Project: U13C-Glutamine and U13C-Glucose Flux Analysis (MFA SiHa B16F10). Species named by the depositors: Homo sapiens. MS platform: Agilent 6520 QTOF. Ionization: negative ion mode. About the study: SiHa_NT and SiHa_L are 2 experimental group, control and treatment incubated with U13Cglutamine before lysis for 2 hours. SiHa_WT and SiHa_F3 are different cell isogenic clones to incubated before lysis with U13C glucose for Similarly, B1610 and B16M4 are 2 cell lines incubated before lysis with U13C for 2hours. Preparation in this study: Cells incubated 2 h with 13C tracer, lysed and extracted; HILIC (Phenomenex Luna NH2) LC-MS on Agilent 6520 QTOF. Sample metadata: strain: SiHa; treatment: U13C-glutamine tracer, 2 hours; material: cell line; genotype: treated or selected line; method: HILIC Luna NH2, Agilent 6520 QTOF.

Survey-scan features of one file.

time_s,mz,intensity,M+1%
762,162.964,1.1e3,-
763,180.953,1.5e3,-
764,456.835,1.3e3,-
764,352.859,1.3e3,-
764,506.830,1.1e3,-
765,806.994,1.3e3,-
765,331.267,1.0e3,-
766,358.888,1.6e3,-
766,246.901,1.0e3,-
767,178.981,1.4e3,-
767,273.037,1.3e3,-
767,428.849,1.0e3,-
768,255.959,1.0e3,-
769,344.870,1.1e3,-
771,233.049,1.2e3,-
772,400.867,3.4e3,-
772,222.929,1.4e3,-
772,265.148,1.2e3,-
772,418.915,9.8e2,-
773,328.895,1.2e3,-
773,406.159,1.2e3,-
773,314.925,1.0e3,-
775,434.856,1.3e3,-
775,238.954,1.1e3,-
776,336.904,2.1e3,-
776,99.006,1.1e3,-
777,216.921,1.3e3,-
778,328.891,1.3e3,-
779,405.155,2.7e3,-
779,193.052,1.5e3,-
779,350.869,1.3e3,-
779,352.864,1.2e3,-
780,193.055,1.5e3,-
780,376.904,1.1e3,-
780,314.026,1.0e3,-
781,376.899,1.3e3,-
781,340.990,1.2e3,-
781,249.037,1.2e3,-
783,176.929,2.1e3,-
783,174.058,1.8e3,-
